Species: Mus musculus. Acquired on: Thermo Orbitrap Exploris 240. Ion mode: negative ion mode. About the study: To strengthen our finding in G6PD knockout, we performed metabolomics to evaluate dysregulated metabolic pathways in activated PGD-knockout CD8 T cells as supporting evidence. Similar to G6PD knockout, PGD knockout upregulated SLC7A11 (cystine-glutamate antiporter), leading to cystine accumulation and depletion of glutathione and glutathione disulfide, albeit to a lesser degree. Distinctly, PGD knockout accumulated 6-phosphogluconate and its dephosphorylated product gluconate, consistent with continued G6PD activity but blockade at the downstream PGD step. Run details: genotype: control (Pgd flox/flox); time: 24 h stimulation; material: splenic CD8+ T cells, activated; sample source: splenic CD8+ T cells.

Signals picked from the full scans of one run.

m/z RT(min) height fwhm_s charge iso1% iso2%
175.025 13.43 6.4e4 7 - - -
274.105 13.43 5.6e4 7 - - -
302.028 13.43 5.3e4 6 - - -
329.031 13.46 8.3e5 6 1 9 -
305.959 13.46 2.9e5 26 - - -
236.988 13.46 2.8e5 10 1 4 -
143.916 13.46 1.4e5 18 - - -
247.843 13.46 1.1e5 27 - - -
164.012 13.46 1.0e5 6 - - -
245.845 13.46 9.3e4 29 - - -
159.077 13.46 7.0e4 7 - - -
231.956 13.46 6.3e4 8 - - -
235.992 13.46 5.9e4 10 - - -
143.976 13.46 5.4e4 8 - - -
272.000 13.46 4.5e4 21 - - -
249.841 13.46 3.7e4 27 - - -
194.906 13.48 6.9e5 14 - - -
116.929 13.48 3.0e5 23 - - -
287.050 13.48 1.1e5 10 1 7 -
195.906 13.48 1.0e5 12 - - -
236.953 13.48 9.5e4 14 - - -
272.883 13.48 5.9e4 14 - - -
236.023 13.48 3.9e4 8 - - -
236.015 13.51 7.4e4 12 - - -
347.038 13.51 5.4e4 11 1 38 -
112.040 13.51 4.8e4 40 - - -
662.103 13.54 4.7e5 8 1 29 11
201.026 13.54 1.5e5 75 - - -
540.054 13.54 8.7e4 8 - - -
629.136 13.54 5.4e4 6 - - -
300.049 13.54 5.1e4 15 - - -
338.067 13.56 3.9e5 8 1 9 -
247.057 13.56 1.3e5 8 - - -
173.045 13.56 9.6e4 15 - - -
229.047 13.56 6.4e4 8 - - -
244.952 13.56 4.4e4 8 - - -
333.060 13.59 3.2e5 6 - - -
147.030 13.59 2.1e5 12 1 5 -
99.006 13.59 2.0e5 17 - - -
120.013 13.59 6.4e4 22 - - -
260.999 13.59 5.3e4 6 - - -
239.017 13.62 7.2e5 23 1 5 8
337.083 13.62 4.6e5 8 1 11 -
78.959 13.62 4.5e5 5 - - -
294.994 13.62 2.2e5 6 - - -
214.833 13.62 1.1e5 21 - - -
212.835 13.62 9.1e4 26 - - -
205.035 13.62 9.1e4 18 - - -
210.992 13.62 7.7e4 8 - - -
251.989 13.62 4.6e4 6 - - -
293.997 13.62 4.5e4 5 - - -
193.026 13.64 6.8e5 6 1 2 -
87.009 13.64 3.2e5 23 - - -
445.052 13.64 2.2e5 7 - - -
112.012 13.64 1.5e5 12 - - -
191.025 13.64 1.3e5 15 - - -
154.975 13.64 1.3e5 9 - - -
230.007 13.64 8.5e4 6 - - -
299.015 13.64 5.6e4 7 - - -
261.059 13.64 5.5e4 6 - - -
201.038 13.64 3.6e4 6 - - -
194.938 13.67 3.0e5 7 - - -
166.975 13.67 2.9e5 13 - - -
161.046 13.67 2.5e5 9 - - -
314.906 13.67 2.2e5 21 - - -
412.881 13.67 1.8e5 18 - - -
282.963 13.67 1.8e5 8 - - -
116.072 13.67 1.5e5 33 - - -
282.953 13.67 1.4e5 7 - - -
225.062 13.67 1.1e5 7 - - -
284.911 13.67 7.9e4 11 - - -
191.012 13.67 7.3e4 10 1 16 -
296.983 13.67 6.7e4 6 - - -
264.943 13.67 6.6e4 4 - - -
266.968 13.67 6.4e4 8 - - -
266.900 13.67 5.6e4 7 - - -
196.976 13.67 4.8e4 7 - - -
359.000 13.67 4.5e4 6 - - -
266.958 13.67 4.5e4 6 - - -
288.987 13.67 3.8e4 7 - - -
191.010 13.67 3.8e4 10 - - -
215.033 13.67 3.8e4 6 - - -
130.087 13.69 3.6e5 38 1 6 -
289.033 13.69 2.2e5 7 1 16 -
174.989 13.69 9.8e4 7 - - -
158.925 13.69 8.0e4 8 - - -
285.927 13.69 5.5e4 12 - - -
387.009 13.69 5.3e4 7 - - -
264.952 13.69 4.7e4 12 - - -
246.939 13.69 4.6e4 11 - - -
604.070 13.69 4.3e4 5 - - -
510.859 13.69 4.3e4 17 - - -
523.999 13.69 3.9e4 8 - - -
390.899 13.71 3.6e5 12 - - -
216.928 13.71 3.2e5 20 - - -
281.979 13.71 3.0e5 7 - - -
578.978 13.71 2.2e5 8 1 15 43
587.980 13.71 2.2e5 8 1 37 -
523.057 13.71 2.1e5 8 1 17 -
202.079 13.71 1.8e5 14 1 14 -
541.021 13.71 1.6e5 8 1 13 38
701.943 13.71 1.1e5 7 1 31 -
227.690 13.71 1.0e5 5 - - -
488.877 13.71 9.8e4 11 - - -
293.486 13.71 8.7e4 8 2 34 -
306.961 13.71 8.6e4 14 - - -
254.959 13.71 8.6e4 9 - - -
485.994 13.71 8.1e4 8 - - -
178.940 13.71 8.0e4 9 - - -
252.491 13.71 7.9e4 7 2 35 -
625.935 13.71 7.4e4 7 1 31 -
288.997 13.71 6.4e4 11 - - -
379.954 13.71 6.4e4 7 - - -
294.928 13.71 6.1e4 8 - - -
493.494 13.71 5.9e4 5 - - -
403.555 13.71 5.5e4 8 - - -
264.474 13.71 5.1e4 8 - - -
625.949 13.71 4.2e4 8 - - -
236.948 13.71 4.1e4 8 - - -
611.145 13.73 6.9e5 7 1 21 6
333.029 13.73 6.9e5 5 2 21 -
603.966 13.73 6.8e5 8 1 22 11
174.947 13.73 5.4e5 18 - - -
263.475 13.73 4.2e5 8 2 31 -
217.003 13.73 3.6e5 12 1 5 -
305.069 13.73 2.7e5 5 2 21 -
334.026 13.73 2.6e5 5 2 25 -
312.464 13.73 2.3e5 7 2 24 -
198.918 13.73 1.5e5 18 - - -
765.042 13.73 1.2e5 5 - - -
275.018 13.73 1.2e5 8 - - -
672.059 13.73 1.0e5 7 - - -
174.992 13.73 9.6e4 29 - - -
742.069 13.73 9.1e4 7 1 36 -
527.970 13.73 8.7e4 9 - - -
586.527 13.73 7.9e4 5 3 57 -
709.123 13.73 7.9e4 7 - - -
671.057 13.73 7.8e4 7 - - -
319.044 13.73 6.7e4 7 - - -
484.992 13.73 6.2e4 8 - - -
178.884 13.73 5.4e4 9 - - -
674.057 13.73 5.1e4 7 - - -
676.955 13.73 4.7e4 7 - - -
767.037 13.73 4.6e4 5 - - -
487.992 13.73 3.7e4 9 - - -
356.998 13.76 2.8e5 8 1 8 22
197.895 13.76 2.1e5 12 1 11 -
442.016 13.76 1.4e5 14 1 30 -
266.020 13.76 1.2e5 9 - - -
436.965 13.76 7.4e4 8 - - -
231.979 13.76 5.7e4 14 - - -
336.994 13.76 5.4e4 21 - - -
454.975 13.76 4.8e4 9 - - -
198.893 13.76 4.8e4 12 - - -
439.085 13.76 4.2e4 8 - - -
168.043 13.78 6.1e5 8 - - -
580.939 13.78 2.1e5 7 1 30 17
251.962 13.78 1.7e5 11 2 31 -
227.692 13.78 1.0e5 10 - - -
75.009 13.78 1.0e5 34 - - -
300.950 13.78 9.6e4 7 2 40 -
564.952 13.78 7.6e4 7 1 37 -
368.998 13.78 6.1e4 7 - - -
281.972 13.78 5.2e4 8 2 51 -
78.960 13.78 4.8e4 11 - - -
341.107 13.78 4.8e4 10 - - -
240.977 13.78 4.3e4 7 - - -
78.961 13.78 3.7e4 11 - - -
678.916 13.78 3.6e4 7 - - -
123.902 13.80 7.4e5 30 - - -
125.900 13.80 2.7e5 9 - - -
512.823 13.80 9.5e4 15 - - -
579.955 13.80 7.9e4 7 - - -
184.038 13.80 7.6e4 7 - - -
289.115 13.80 6.9e4 7 - - -
504.943 13.80 4.2e4 8 1 53 -
300.458 13.80 3.8e4 6 - - -
481.977 13.82 7.9e5 9 1 20 11
154.028 13.82 3.0e5 7 - - -
402.010 13.82 2.5e5 9 1 19 9
252.004 13.82 9.5e4 7 - - -
281.480 13.82 7.5e4 9 - - -
251.470 13.82 3.9e4 7 - - -
225.099 13.85 3.2e5 7 1 8 -
414.845 13.85 6.0e4 18 - - -
140.012 13.87 4.3e5 8 - - -
155.002 13.87 3.2e5 25 - - -
521.983 13.87 2.5e5 8 1 26 14
237.989 13.87 1.4e5 8 - - -
352.889 13.87 4.0e4 13 - - -
334.880 13.90 3.2e5 12 - - -
278.950 13.90 1.1e5 12 - - -
274.872 13.90 9.1e4 10 - - -
394.845 13.90 7.8e4 9 - - -
254.913 13.93 8.4e5 10 - - -
125.900 13.93 5.3e5 8 - - -
314.880 13.93 2.4e5 9 - - -
236.903 13.93 8.0e4 12 - - -
255.913 13.93 3.9e4 9 - - -
356.860 13.93 3.8e4 9 - - -
